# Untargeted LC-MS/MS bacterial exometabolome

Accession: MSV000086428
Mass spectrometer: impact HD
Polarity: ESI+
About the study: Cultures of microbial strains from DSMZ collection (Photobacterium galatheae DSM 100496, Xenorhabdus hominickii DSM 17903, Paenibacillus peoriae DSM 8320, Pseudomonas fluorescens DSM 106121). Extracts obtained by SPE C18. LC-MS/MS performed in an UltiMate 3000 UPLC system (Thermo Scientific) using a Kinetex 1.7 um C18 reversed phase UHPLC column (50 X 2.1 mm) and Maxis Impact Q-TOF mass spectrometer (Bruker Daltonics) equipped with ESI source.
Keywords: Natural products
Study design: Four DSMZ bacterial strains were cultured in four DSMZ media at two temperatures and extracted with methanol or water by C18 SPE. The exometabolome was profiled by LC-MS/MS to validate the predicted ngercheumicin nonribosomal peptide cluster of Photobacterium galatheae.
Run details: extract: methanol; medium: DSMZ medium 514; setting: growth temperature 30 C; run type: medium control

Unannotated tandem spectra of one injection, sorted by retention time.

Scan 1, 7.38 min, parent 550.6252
[550.626, 100], [548.606, 2], [389.277, 2], [298.326, 3], [266.875, 2], [255.101, 2], [253.080, 2], [186.966, 3], [184.858, 11], [177.056, 2], [123.002, 2], [107.923, 2], [104.949, 7], [80.898, 2]

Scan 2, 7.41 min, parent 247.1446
[184.857, 8], [166.977, 5], [165.082, 10], [149.059, 4], [148.052, 27], [125.049, 5], [124.047, 100], [107.016, 7], [104.948, 16], [82.896, 5], [80.901, 9]

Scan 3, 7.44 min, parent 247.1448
[184.861, 9], [165.078, 11], [148.050, 30], [125.052, 9], [124.046, 100], [107.017, 11], [104.949, 9], [82.898, 5], [80.898, 8]

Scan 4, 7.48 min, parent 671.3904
[671.386, 100], [669.556, 6], [668.537, 4], [615.578, 4], [613.558, 4], [587.549, 14], [520.257, 6], [519.259, 25], [381.179, 5], [284.793, 4], [253.087, 4], [186.966, 5], [184.859, 6], [132.950, 5]

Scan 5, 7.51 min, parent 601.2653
[599.540, 3], [599.503, 4], [598.489, 2], [521.276, 5], [520.259, 28], [519.257, 100], [284.792, 3], [244.937, 2], [186.966, 3], [184.860, 8], [162.020, 3], [160.983, 2], [123.002, 5], [104.949, 6]

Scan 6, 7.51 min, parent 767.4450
[767.447, 3], [765.428, 7], [764.504, 4], [687.447, 8], [686.444, 36], [685.438, 100], [520.256, 4], [519.254, 13], [186.966, 5], [184.857, 6], [181.053, 4], [175.002, 4], [104.949, 8], [102.085, 11]

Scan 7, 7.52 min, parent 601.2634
[521.261, 7], [520.262, 35], [519.258, 100], [295.134, 4], [293.159, 2], [284.801, 5], [266.876, 3], [237.087, 3], [197.051, 3], [196.966, 3], [184.859, 9], [176.039, 3], [175.007, 3], [104.949, 5]

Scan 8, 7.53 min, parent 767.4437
[765.468, 6], [764.498, 3], [687.450, 16], [686.440, 50], [685.438, 100], [625.518, 3], [519.254, 10], [307.137, 3], [284.797, 3], [194.975, 3], [186.966, 7], [184.864, 3], [163.974, 3], [102.083, 9]

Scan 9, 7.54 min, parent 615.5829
[615.581, 100], [613.567, 14], [613.511, 8], [613.367, 5], [559.514, 5], [557.501, 6], [346.774, 6], [313.151, 5], [284.797, 5], [186.968, 10], [184.860, 23], [175.000, 6], [162.017, 4], [104.949, 10]

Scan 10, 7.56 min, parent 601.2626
[599.536, 5], [599.461, 3], [599.372, 3], [599.337, 3], [521.264, 7], [520.259, 35], [519.257, 100], [186.966, 5], [184.862, 5], [175.003, 3], [172.949, 4], [162.018, 5], [132.949, 3], [104.947, 4]

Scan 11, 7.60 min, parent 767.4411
[765.509, 3], [765.445, 4], [703.437, 3], [688.442, 3], [687.447, 18], [686.440, 49], [685.439, 100], [520.256, 3], [519.258, 7], [184.862, 6], [174.999, 4], [132.949, 6], [104.948, 5], [102.081, 4]

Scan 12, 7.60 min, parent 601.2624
[599.523, 7], [599.451, 4], [521.262, 7], [520.263, 24], [519.256, 100], [284.798, 3], [235.107, 5], [186.965, 3], [184.859, 9], [181.056, 3], [179.036, 3], [175.004, 6], [162.017, 3], [104.947, 3]
